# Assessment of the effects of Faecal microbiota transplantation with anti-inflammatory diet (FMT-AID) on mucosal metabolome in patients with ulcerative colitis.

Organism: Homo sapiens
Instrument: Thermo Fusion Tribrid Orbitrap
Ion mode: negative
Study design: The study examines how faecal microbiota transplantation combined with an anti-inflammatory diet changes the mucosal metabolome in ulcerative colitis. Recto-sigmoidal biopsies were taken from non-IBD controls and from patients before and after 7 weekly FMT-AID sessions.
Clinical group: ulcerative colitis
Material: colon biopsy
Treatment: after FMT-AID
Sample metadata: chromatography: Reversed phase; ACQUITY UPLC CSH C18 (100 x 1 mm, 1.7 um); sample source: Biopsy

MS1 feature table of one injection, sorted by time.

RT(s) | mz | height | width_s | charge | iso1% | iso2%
726 | 318.875 | 9.0e3 | 28 | - | - | -
727 | 154.974 | 6.1e4 | 37 | - | - | -
727 | 244.972 | 4.9e4 | 23 | - | - | -
727 | 231.052 | 4.7e4 | 28 | - | - | -
727 | 508.877 | 3.9e4 | 37 | - | - | -
727 | 185.038 | 3.9e4 | 28 | - | - | -
727 | 270.971 | 3.3e4 | 23 | - | - | -
727 | 315.127 | 2.5e4 | 23 | - | - | -
727 | 238.078 | 2.3e4 | 23 | - | - | -
727 | 130.947 | 2.2e4 | 28 | - | - | -
727 | 294.954 | 2.1e4 | 25 | - | - | -
727 | 224.062 | 1.9e4 | 25 | - | - | -
727 | 323.125 | 1.6e4 | 20 | - | - | -
727 | 254.054 | 1.5e4 | 28 | - | - | -
727 | 248.073 | 1.4e4 | 23 | - | - | -
727 | 216.977 | 1.4e4 | 23 | - | - | -
727 | 184.950 | 9.5e3 | 23 | - | - | -
727 | 249.964 | 9.4e3 | 34 | - | - | -
727 | 420.907 | 8.8e3 | 11 | - | - | -
727 | 296.617 | 8.7e3 | 11 | - | - | -
727 | 334.907 | 8.1e3 | 27 | - | - | -
729 | 246.075 | 6.0e4 | 23 | 2 | 29 | -
729 | 192.993 | 5.5e4 | 27 | - | - | -
729 | 300.902 | 5.1e4 | 64 | - | - | -
729 | 396.891 | 2.1e4 | 34 | - | - | -
729 | 259.934 | 2.1e4 | 41 | - | - | -
729 | 570.847 | 1.4e4 | 37 | - | - | -
729 | 251.031 | 1.4e4 | 23 | - | - | -
729 | 644.852 | 1.2e4 | 27 | - | - | -
729 | 526.849 | 1.2e4 | 32 | - | - | -
729 | 246.063 | 1.1e4 | 18 | - | - | -
729 | 464.879 | 7.3e3 | 14 | - | - | -
731 | 267.044 | 6.4e4 | 27 | 2 | 28 | -
731 | 242.976 | 3.3e4 | 20 | - | - | -
731 | 368.890 | 3.2e4 | 55 | - | - | -
731 | 233.057 | 2.6e4 | 28 | - | - | -
731 | 280.938 | 1.8e4 | 28 | - | - | -
731 | 302.899 | 1.7e4 | 50 | - | - | -
731 | 436.877 | 1.7e4 | 55 | - | - | -
731 | 374.907 | 1.5e4 | 37 | - | - | -
731 | 327.921 | 1.3e4 | 27 | - | - | -
731 | 233.067 | 1.2e4 | 20 | - | - | -
731 | 299.919 | 1.1e4 | 107 | - | - | -
731 | 247.065 | 1.1e4 | 21 | - | - | -
731 | 254.073 | 1.1e4 | 18 | - | - | -
731 | 504.865 | 1.1e4 | 44 | - | - | -
731 | 265.951 | 9.9e3 | 9 | - | - | -
731 | 243.890 | 9.7e3 | 34 | - | - | -
731 | 566.835 | 9.7e3 | 25 | - | - | -
731 | 200.859 | 7.7e3 | 27 | - | - | -
731 | 162.934 | 7.4e3 | 14 | - | - | -
731 | 94.981 | 7.4e3 | 34 | - | - | -
733 | 446.906 | 5.4e4 | 43 | - | - | -
733 | 266.036 | 5.3e4 | 25 | - | - | -
733 | 238.932 | 3.8e4 | 66 | - | - | -
733 | 384.936 | 3.3e4 | 41 | - | - | -
733 | 576.864 | 2.3e4 | 32 | - | - | -
733 | 320.953 | 1.7e4 | 20 | - | - | -
733 | 582.881 | 1.5e4 | 30 | - | - | -
733 | 231.553 | 1.2e4 | 21 | - | - | -
733 | 236.026 | 1.1e4 | 14 | - | - | -
733 | 362.873 | 1.1e4 | 69 | - | - | -
733 | 430.860 | 1.1e4 | 36 | - | - | -
733 | 396.877 | 9.8e3 | 23 | - | - | -
733 | 169.014 | 8.0e3 | 14 | - | - | -
733 | 572.852 | 6.9e3 | 9 | - | - | -
735 | 140.986 | 1.0e5 | 55 | - | - | -
735 | 202.997 | 8.6e4 | 28 | 2 | 19 | -
735 | 514.893 | 3.0e4 | 37 | - | - | -
735 | 306.919 | 2.8e4 | 59 | - | - | -
735 | 266.018 | 2.1e4 | 23 | - | - | -
735 | 136.964 | 2.0e4 | 59 | - | - | -
735 | 284.878 | 1.7e4 | 25 | - | - | -
735 | 188.903 | 1.5e4 | 43 | - | - | -
735 | 259.010 | 1.1e4 | 20 | - | - | -
736 | 258.021 | 1.7e4 | 27 | - | - | -
736 | 262.070 | 1.4e4 | 27 | - | - | -
736 | 370.887 | 1.3e4 | 46 | - | - | -
736 | 164.998 | 1.1e4 | 25 | - | - | -
736 | 216.922 | 1.0e4 | 23 | - | - | -
736 | 182.046 | 6.8e3 | 12 | - | - | -
738 | 215.922 | 8.4e4 | 30 | - | - | -
738 | 228.960 | 3.7e4 | 43 | - | - | -
738 | 185.911 | 2.2e4 | 34 | - | - | -
738 | 294.885 | 1.8e4 | 68 | - | - | -
738 | 253.919 | 1.4e4 | 46 | - | - | -
738 | 130.947 | 1.3e4 | 36 | - | - | -
738 | 202.961 | 1.3e4 | 41 | - | - | -
738 | 240.081 | 1.1e4 | 68 | - | - | -
738 | 308.916 | 1.0e4 | 43 | - | - | -
738 | 357.922 | 7.5e3 | 14 | - | - | -
738 | 320.891 | 6.9e3 | 16 | - | - | -
740 | 91.013 | 2.6e4 | 12 | - | - | -
740 | 240.929 | 1.2e4 | 62 | - | - | -
740 | 346.056 | 1.1e4 | 44 | - | - | -
742 | 256.955 | 5.8e4 | 46 | - | - | -
742 | 207.968 | 2.0e4 | 36 | - | - | -
742 | 339.878 | 1.1e4 | 41 | - | - | -
742 | 164.072 | 9.4e3 | 32 | - | - | -
742 | 195.953 | 9.0e3 | 50 | - | - | -
